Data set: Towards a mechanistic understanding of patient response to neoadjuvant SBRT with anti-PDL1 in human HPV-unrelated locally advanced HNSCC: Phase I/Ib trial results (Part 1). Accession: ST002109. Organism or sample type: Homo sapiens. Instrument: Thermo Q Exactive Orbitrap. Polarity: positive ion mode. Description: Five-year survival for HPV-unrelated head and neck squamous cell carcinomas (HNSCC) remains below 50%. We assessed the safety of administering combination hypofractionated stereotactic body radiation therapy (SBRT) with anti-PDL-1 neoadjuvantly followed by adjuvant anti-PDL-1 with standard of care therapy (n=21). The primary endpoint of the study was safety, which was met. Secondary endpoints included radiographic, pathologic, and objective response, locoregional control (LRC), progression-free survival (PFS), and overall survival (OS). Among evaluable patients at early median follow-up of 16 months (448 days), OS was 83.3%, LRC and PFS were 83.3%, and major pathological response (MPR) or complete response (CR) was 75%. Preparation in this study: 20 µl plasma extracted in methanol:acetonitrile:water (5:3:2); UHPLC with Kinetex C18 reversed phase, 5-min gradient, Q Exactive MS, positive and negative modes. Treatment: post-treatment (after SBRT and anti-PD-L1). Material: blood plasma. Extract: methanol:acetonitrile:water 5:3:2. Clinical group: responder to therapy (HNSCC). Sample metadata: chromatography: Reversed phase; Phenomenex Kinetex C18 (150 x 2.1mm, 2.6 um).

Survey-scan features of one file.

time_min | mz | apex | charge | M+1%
3.71 | 205.017 | 1.8e4 | - | -
3.72 | 164.095 | 3.0e4 | - | -
3.72 | 224.012 | 2.5e4 | - | -
3.72 | 85.053 | 2.2e4 | - | -
3.72 | 164.106 | 2.0e4 | - | -
3.72 | 114.030 | 2.0e4 | - | -
3.72 | 299.258 | 2.3e4 | - | -
3.74 | 338.341 | 6.1e4 | - | -
3.74 | 84.068 | 3.0e4 | - | -
3.74 | 838.510 | 2.3e4 | - | -
3.74 | 83.082 | 2.1e4 | - | -
3.74 | 170.096 | 1.9e4 | - | -
3.74 | 554.176 | 1.5e4 | - | -
3.75 | 840.524 | 2.5e4 | - | -
3.77 | 209.053 | 1.2e4 | - | -
3.78 | 226.951 | 1.7e5 | - | -
3.78 | 80.949 | 1.6e5 | - | -
3.78 | 158.964 | 1.2e5 | - | -
3.78 | 216.923 | 7.7e4 | - | -
3.78 | 82.946 | 5.5e4 | - | -
3.78 | 89.069 | 2.9e5 | - | -
3.78 | 130.159 | 1.9e5 | - | -
3.78 | 88.113 | 1.8e5 | - | -
3.78 | 192.062 | 1.6e5 | - | -
3.78 | 804.551 | 1.5e5 | 1 | 51
3.78 | 103.956 | 1.3e5 | - | -
3.78 | 113.518 | 1.1e5 | - | -
3.78 | 146.118 | 9.7e4 | - | -
3.78 | 100.113 | 8.2e4 | - | -
3.78 | 122.097 | 7.2e4 | - | -
3.78 | 725.556 | 7.2e4 | 1 | 37
3.78 | 75.101 | 6.9e4 | - | -
3.78 | 247.167 | 6.1e4 | - | -
3.78 | 132.003 | 5.5e4 | - | -
3.78 | 150.128 | 5.4e4 | - | -
3.78 | 389.973 | 5.3e4 | - | -
3.79 | 412.777 | 2.3e5 | 2 | 44
3.79 | 185.023 | 1.4e5 | - | -
3.79 | 115.557 | 1.2e5 | - | -
3.79 | 420.282 | 9.5e4 | - | -
3.79 | 173.067 | 9.3e4 | - | -
3.79 | 225.139 | 7.9e4 | - | -
3.79 | 227.154 | 7.8e4 | - | -
3.79 | 834.599 | 7.8e4 | - | -
3.79 | 115.059 | 7.4e4 | - | -
3.79 | 169.046 | 7.4e4 | - | -
3.79 | 412.293 | 6.8e4 | - | -
3.79 | 796.581 | 6.3e4 | - | -
3.79 | 95.546 | 6.0e4 | - | -
3.79 | 776.607 | 5.9e4 | - | -
3.79 | 217.105 | 4.8e4 | - | -
3.79 | 812.613 | 4.0e4 | - | -
3.79 | 770.565 | 3.4e4 | - | -
3.79 | 140.068 | 3.3e4 | - | -
3.79 | 194.154 | 3.2e4 | - | -
3.79 | 792.591 | 1.7e4 | - | -
3.80 | 224.988 | 2.0e5 | - | -
3.80 | 102.533 | 1.9e5 | - | -
3.80 | 124.544 | 1.6e5 | - | -
3.80 | 182.962 | 1.4e5 | - | -
3.80 | 123.046 | 1.2e5 | - | -
3.80 | 103.032 | 1.2e5 | - | -
3.80 | 207.501 | 9.3e4 | - | -
3.80 | 123.545 | 6.1e4 | - | -
3.80 | 127.050 | 4.7e4 | - | -
3.80 | 354.932 | 2.1e5 | 1 | 22
3.80 | 756.553 | 1.5e5 | 1 | 48
3.80 | 221.994 | 1.4e5 | - | -
3.80 | 125.038 | 1.2e5 | - | -
3.80 | 193.504 | 9.4e4 | - | -
3.80 | 390.772 | 8.2e4 | - | -
3.80 | 766.573 | 8.1e4 | 1 | 44
3.80 | 147.113 | 7.1e4 | - | -
3.80 | 226.216 | 7.0e4 | - | -
3.80 | 115.060 | 6.6e4 | - | -
3.80 | 794.603 | 5.7e4 | - | -
3.80 | 83.081 | 4.5e4 | - | -
3.81 | 279.647 | 3.0e5 | 2 | 31
3.81 | 410.761 | 2.4e5 | 2 | 53
3.81 | 280.655 | 2.3e5 | - | -
3.81 | 111.541 | 2.2e5 | - | -
3.81 | 478.293 | 1.7e5 | - | -
3.81 | 732.553 | 1.6e5 | - | -
3.81 | 391.778 | 1.6e5 | - | -
3.81 | 301.168 | 1.5e5 | - | -
3.81 | 785.650 | 1.2e5 | - | -
3.81 | 133.993 | 1.2e5 | - | -
3.81 | 288.160 | 1.0e5 | - | -
3.81 | 131.024 | 9.9e4 | - | -
3.81 | 480.308 | 9.1e4 | - | -
3.81 | 198.010 | 7.2e4 | - | -
3.81 | 156.077 | 5.9e4 | - | -
3.81 | 138.055 | 3.1e5 | - | -
3.81 | 82.023 | 1.4e5 | - | -
3.81 | 211.513 | 1.1e5 | - | -
3.81 | 129.525 | 7.9e4 | - | -
3.81 | 70.013 | 7.7e4 | - | -
3.81 | 185.077 | 6.6e4 | - | -
3.82 | 675.543 | 2.9e5 | 1 | 51
3.82 | 811.667 | 1.6e5 | 1 | 39
3.82 | 329.270 | 1.5e5 | - | -
3.82 | 191.014 | 1.3e5 | - | -
3.82 | 131.022 | 1.1e5 | - | -
3.82 | 438.298 | 1.1e5 | - | -
3.82 | 87.510 | 1.0e5 | - | -
3.82 | 447.994 | 9.6e4 | - | -
3.82 | 498.345 | 9.2e4 | - | -
3.82 | 449.995 | 9.0e4 | - | -
3.82 | 352.792 | 8.2e4 | - | -
3.82 | 542.321 | 8.1e4 | - | -
3.82 | 518.323 | 8.0e4 | - | -
3.82 | 768.589 | 7.8e4 | - | -
3.82 | 570.355 | 7.6e4 | - | -
3.82 | 108.525 | 6.9e4 | - | -
3.82 | 356.293 | 5.5e4 | - | -
3.83 | 180.044 | 2.7e5 | - | -
3.83 | 139.988 | 2.5e5 | - | -
3.83 | 546.355 | 2.3e5 | 1 | 31
3.83 | 237.020 | 2.3e5 | - | -
3.83 | 689.558 | 1.9e5 | 1 | 38
3.83 | 124.957 | 1.9e5 | - | -
3.83 | 203.066 | 1.8e5 | - | -
3.83 | 342.278 | 1.7e5 | 2 | 64
3.83 | 729.589 | 1.6e5 | 1 | 42
3.83 | 110.522 | 1.5e5 | - | -
3.83 | 759.636 | 1.4e5 | - | -
3.83 | 181.014 | 1.3e5 | - | -
3.83 | 185.056 | 1.3e5 | - | -
3.83 | 111.520 | 1.2e5 | - | -
3.83 | 125.000 | 1.2e5 | - | -
3.83 | 184.985 | 1.1e5 | - | -
3.83 | 192.022 | 1.1e5 | - | -
3.83 | 352.224 | 9.6e4 | - | -
3.83 | 150.988 | 9.4e4 | - | -
3.83 | 281.156 | 8.6e4 | - | -
3.83 | 392.279 | 8.4e4 | - | -
3.83 | 302.176 | 7.6e4 | - | -
3.83 | 733.556 | 7.3e4 | - | -
3.83 | 744.553 | 6.7e4 | - | -
3.83 | 502.292 | 6.5e4 | - | -
3.83 | 193.999 | 6.1e4 | - | -
3.83 | 150.996 | 2.3e5 | - | -
3.83 | 132.531 | 2.1e5 | - | -
3.83 | 80.050 | 2.1e5 | - | -
3.83 | 125.530 | 2.0e5 | - | -
3.83 | 109.023 | 1.2e5 | - | -
3.83 | 90.508 | 1.1e5 | - | -
3.83 | 108.523 | 1.1e5 | - | -
3.83 | 141.983 | 1.0e5 | - | -
3.83 | 137.037 | 1.0e5 | - | -
3.84 | 116.524 | 3.1e5 | - | -
3.84 | 168.999 | 1.9e5 | - | -
3.84 | 196.993 | 1.3e5 | - | -
3.84 | 207.017 | 6.8e4 | - | -
3.85 | 482.324 | 2.2e5 | - | -
3.85 | 691.011 | 2.2e5 | - | -
3.85 | 352.291 | 1.5e5 | - | -
3.85 | 813.683 | 1.4e5 | 1 | 63
3.85 | 206.085 | 1.2e5 | - | -
3.85 | 195.027 | 1.1e5 | - | -
3.85 | 98.513 | 1.1e5 | - | -
3.85 | 380.256 | 1.1e5 | - | -
3.85 | 379.043 | 8.7e4 | - | -
3.85 | 343.046 | 7.4e4 | - | -
3.85 | 172.956 | 7.4e4 | - | -
3.85 | 466.009 | 6.8e4 | - | -
3.85 | 834.599 | 6.6e4 | - | -
3.85 | 254.248 | 6.3e4 | - | -
3.86 | 354.318 | 7.7e4 | - | -
3.86 | 363.997 | 5.6e4 | - | -
3.86 | 87.092 | 5.3e4 | - | -
3.86 | 165.983 | 2.8e5 | - | -
3.86 | 156.991 | 2.2e5 | - | -
3.86 | 568.339 | 2.0e5 | 1 | 41
3.86 | 89.507 | 1.7e5 | - | -
3.86 | 510.355 | 1.6e5 | - | -
3.86 | 372.022 | 1.2e5 | - | -
3.86 | 83.041 | 1.1e5 | - | -
3.86 | 158.986 | 7.8e4 | - | -
3.86 | 376.045 | 6.4e4 | - | -
3.86 | 335.019 | 6.0e4 | - | -
3.86 | 126.103 | 4.9e4 | - | -
3.86 | 142.123 | 4.7e4 | - | -
3.86 | 186.131 | 4.6e4 | - | -
3.86 | 82.015 | 4.2e4 | - | -
3.86 | 125.964 | 3.8e4 | - | -
3.87 | 140.011 | 1.5e5 | - | -
3.87 | 199.069 | 1.0e5 | - | -
3.87 | 355.025 | 5.4e4 | - | -
3.87 | 336.018 | 3.7e4 | - | -
3.87 | 82.066 | 1.2e5 | - | -
3.88 | 85.085 | 1.6e5 | - | -
3.88 | 369.024 | 1.0e5 | - | -
3.88 | 339.038 | 5.9e4 | - | -
3.88 | 106.050 | 4.9e4 | - | -
3.88 | 480.345 | 3.7e4 | - | -
3.89 | 512.334 | 2.2e5 | 1 | 31
3.89 | 370.023 | 7.4e4 | - | -
3.89 | 91.028 | 4.4e4 | - | -
3.90 | 89.009 | 2.2e5 | - | -
3.90 | 83.081 | 1.1e5 | - | -
3.90 | 100.051 | 9.4e4 | - | -
3.90 | 173.015 | 4.8e4 | - | -
3.91 | 172.523 | 1.1e5 | - | -
3.91 | 82.638 | 1.1e5 | - | -
3.91 | 83.486 | 1.0e5 | - | -
3.91 | 166.064 | 6.0e4 | - | -
3.91 | 161.015 | 5.9e4 | - | -
3.91 | 189.075 | 5.7e4 | - | -
3.91 | 393.002 | 5.4e4 | - | -
3.91 | 117.024 | 3.5e4 | - | -
3.91 | 291.012 | 1.6e5 | - | -
3.91 | 178.084 | 1.4e5 | - | -
3.91 | 182.526 | 1.0e5 | - | -
3.91 | 323.019 | 6.2e4 | - | -
3.91 | 300.049 | 5.6e4 | - | -
3.91 | 150.528 | 5.6e4 | - | -
3.92 | 181.528 | 2.7e5 | - | -
3.92 | 175.511 | 2.1e5 | - | -
3.92 | 371.326 | 1.8e5 | 1 | 18
3.92 | 378.240 | 1.4e5 | - | -
3.92 | 321.022 | 1.3e5 | - | -
3.92 | 656.225 | 1.3e5 | 1 | 58
3.92 | 196.024 | 1.1e5 | - | -
3.92 | 195.020 | 1.1e5 | - | -
3.92 | 332.038 | 1.1e5 | - | -
3.92 | 83.040 | 1.0e5 | - | -
3.92 | 362.049 | 1.0e5 | - | -
3.92 | 171.959 | 8.8e4 | - | -
3.92 | 523.092 | 6.2e4 | - | -
3.92 | 101.035 | 6.2e4 | - | -
3.92 | 175.071 | 6.0e4 | - | -
3.92 | 153.033 | 5.3e4 | - | -
3.92 | 137.964 | 3.5e4 | - | -
3.92 | 179.091 | 1.8e5 | - | -
3.92 | 494.323 | 9.1e4 | - | -
3.92 | 171.076 | 9.0e4 | - | -
3.92 | 103.059 | 8.0e4 | - | -
3.92 | 147.113 | 7.2e4 | - | -
3.92 | 151.061 | 6.7e4 | - | -
3.92 | 363.996 | 6.0e4 | - | -
3.92 | 613.113 | 5.3e4 | - | -
3.92 | 147.056 | 5.1e4 | - | -
3.92 | 180.065 | 4.3e4 | - | -
3.92 | 121.040 | 3.8e4 | - | -
3.93 | 350.015 | 1.2e5 | - | -
3.94 | 249.108 | 6.4e4 | - | -
3.94 | 195.102 | 3.2e4 | - | -
3.95 | 81.071 | 5.0e4 | - | -
3.95 | 268.103 | 2.5e5 | - | -
3.95 | 84.067 | 7.3e4 | - | -
3.95 | 203.102 | 5.4e4 | - | -
3.95 | 156.102 | 5.2e4 | - | -
3.95 | 155.081 | 4.3e4 | - | -
3.95 | 272.973 | 4.2e4 | - | -
3.95 | 310.022 | 4.0e4 | - | -
3.95 | 143.011 | 3.9e4 | - | -
3.95 | 168.102 | 3.4e4 | - | -
3.96 | 191.102 | 2.8e5 | - | -
3.96 | 123.049 | 2.8e5 | - | -
3.96 | 94.546 | 2.4e5 | - | -
3.96 | 102.067 | 2.1e5 | - | -
3.96 | 154.967 | 1.2e5 | - | -
3.96 | 166.004 | 9.5e4 | - | -
3.96 | 83.040 | 9.3e4 | - | -
3.96 | 202.509 | 8.9e4 | - | -
3.96 | 240.180 | 8.7e4 | - | -
3.96 | 146.117 | 6.9e4 | - | -
3.96 | 100.113 | 6.2e4 | - | -
3.96 | 82.015 | 6.2e4 | - | -
3.96 | 98.080 | 5.2e4 | - | -
3.96 | 332.056 | 5.1e4 | - | -
3.96 | 115.087 | 4.8e4 | - | -
3.96 | 188.068 | 4.6e4 | - | -
3.97 | 290.312 | 1.8e5 | - | -
3.97 | 295.922 | 1.6e5 | - | -
3.97 | 111.541 | 1.5e5 | - | -
3.97 | 87.056 | 1.0e5 | - | -
3.97 | 94.066 | 5.1e4 | - | -
3.97 | 169.997 | 5.1e4 | - | -
3.97 | 629.152 | 4.7e4 | - | -
3.97 | 144.138 | 3.7e4 | - | -
3.97 | 192.062 | 6.5e4 | - | -
3.97 | 158.538 | 5.9e4 | - | -
3.97 | 326.937 | 5.0e4 | - | -
3.97 | 87.092 | 4.9e4 | - | -
3.97 | 172.977 | 3.7e4 | - | -
3.98 | 166.991 | 1.9e5 | - | -
3.98 | 629.104 | 8.1e4 | - | -
3.98 | 388.019 | 7.1e4 | - | -
3.98 | 116.082 | 6.1e4 | - | -
3.98 | 90.508 | 5.3e4 | - | -
3.98 | 125.096 | 4.9e4 | - | -
3.98 | 332.048 | 4.4e4 | - | -
3.98 | 684.201 | 4.0e4 | - | -
3.98 | 197.992 | 3.9e4 | - | -
3.98 | 173.514 | 2.9e5 | - | -
3.98 | 634.105 | 2.5e5 | - | -
3.98 | 181.988 | 2.5e5 | - | -
3.98 | 110.023 | 2.1e5 | - | -
3.98 | 112.967 | 1.9e5 | - | -
3.98 | 127.050 | 1.1e5 | - | -
3.98 | 83.487 | 1.0e5 | - | -
3.98 | 160.080 | 1.0e5 | - | -
3.98 | 205.118 | 6.5e4 | - | -
3.98 | 70.041 | 6.2e4 | - | -
3.98 | 299.257 | 6.0e4 | - | -
3.98 | 179.991 | 5.9e4 | - | -
3.98 | 687.016 | 5.4e4 | - | -
3.98 | 71.061 | 5.1e4 | - | -
3.98 | 128.045 | 4.5e4 | - | -
3.98 | 465.128 | 4.4e4 | - | -
3.98 | 135.117 | 3.2e4 | - | -
3.99 | 290.303 | 1.7e5 | - | -
3.99 | 295.932 | 1.6e5 | - | -
3.99 | 354.012 | 8.3e4 | - | -
3.99 | 372.071 | 8.2e4 | - | -
3.99 | 658.223 | 6.2e4 | - | -
3.99 | 172.097 | 4.9e4 | - | -
3.99 | 264.089 | 4.8e4 | - | -
3.99 | 141.051 | 4.6e4 | - | -
3.99 | 213.185 | 4.0e4 | - | -
4.00 | 212.986 | 7.2e4 | - | -
4.00 | 290.300 | 6.0e4 | - | -
4.00 | 140.082 | 4.4e4 | - | -
4.00 | 167.081 | 3.9e4 | - | -
4.00 | 173.030 | 3.3e4 | - | -
4.01 | 98.014 | 1.8e5 | - | -
4.01 | 83.082 | 6.0e4 | - | -
4.01 | 125.964 | 5.6e4 | - | -
4.01 | 184.985 | 5.1e4 | - | -
4.01 | 114.074 | 4.7e4 | - | -
4.01 | 108.523 | 4.0e4 | - | -
4.01 | 186.076 | 6.5e4 | - | -
4.01 | 196.028 | 5.8e4 | - | -
4.01 | 372.022 | 5.5e4 | - | -
4.01 | 99.092 | 5.4e4 | - | -
4.01 | 476.952 | 4.9e4 | - | -
4.01 | 667.175 | 4.1e4 | - | -
4.02 | 295.928 | 3.0e5 | - | -
4.02 | 82.639 | 9.2e4 | - | -
4.02 | 340.019 | 8.6e4 | - | -
4.02 | 323.980 | 8.4e4 | - | -
4.02 | 83.040 | 6.2e4 | - | -
4.02 | 610.149 | 6.0e4 | - | -
4.02 | 108.056 | 3.9e4 | - | -
4.02 | 73.399 | 3.3e4 | - | -
4.03 | 94.546 | 1.8e5 | - | -
4.03 | 110.522 | 7.7e4 | - | -
4.03 | 166.528 | 6.0e4 | - | -
4.03 | 338.526 | 5.5e4 | - | -
4.03 | 633.005 | 4.6e4 | - | -
4.03 | 156.077 | 4.3e4 | - | -
4.03 | 379.793 | 1.1e5 | - | -
4.03 | 249.108 | 6.9e4 | - | -
4.03 | 233.077 | 5.4e4 | - | -
4.03 | 174.149 | 5.4e4 | - | -
4.03 | 227.485 | 5.2e4 | - | -
4.03 | 174.015 | 4.3e4 | - | -
4.03 | 224.128 | 4.1e4 | - | -
4.03 | 154.050 | 3.9e4 | - | -
4.03 | 128.082 | 3.8e4 | - | -
4.03 | 169.122 | 3.3e4 | - | -
4.03 | 122.097 | 3.2e4 | - | -
4.04 | 288.004 | 2.9e5 | - | -
4.04 | 133.069 | 1.2e5 | - | -
4.04 | 583.207 | 1.1e5 | - | -
4.04 | 285.040 | 9.0e4 | - | -
4.04 | 537.166 | 8.5e4 | - | -
4.04 | 109.102 | 8.3e4 | - | -
4.04 | 584.204 | 7.4e4 | - | -
4.04 | 464.083 | 6.5e4 | - | -
4.04 | 298.082 | 6.4e4 | - | -
4.04 | 356.069 | 5.6e4 | - | -
4.04 | 127.972 | 5.0e4 | - | -
4.04 | 85.040 | 4.8e4 | - | -
4.04 | 237.511 | 3.9e4 | - | -
4.04 | 98.985 | 2.6e5 | - | -
4.04 | 609.146 | 1.9e5 | - | -
4.04 | 178.550 | 1.8e5 | - | -
4.04 | 236.090 | 1.7e5 | - | -
4.04 | 581.097 | 1.1e5 | - | -
4.04 | 635.107 | 1.0e5 | - | -
4.04 | 177.009 | 7.8e4 | - | -
4.04 | 194.117 | 6.6e4 | - | -
4.04 | 321.022 | 5.3e4 | - | -
4.04 | 175.533 | 5.2e4 | - | -
4.04 | 113.108 | 5.0e4 | - | -
4.04 | 137.987 | 4.9e4 | - | -
4.04 | 140.034 | 4.7e4 | - | -
4.04 | 203.102 | 4.6e4 | - | -
4.04 | 370.023 | 4.3e4 | - | -
4.04 | 194.081 | 4.2e4 | - | -
4.04 | 225.987 | 3.6e4 | - | -
4.05 | 586.191 | 6.6e4 | - | -
4.05 | 244.014 | 6.4e4 | - | -
4.05 | 391.284 | 3.8e4 | - | -
4.05 | 188.536 | 6.3e4 | - | -
4.05 | 176.511 | 4.1e4 | - | -
4.05 | 677.049 | 3.3e4 | - | -
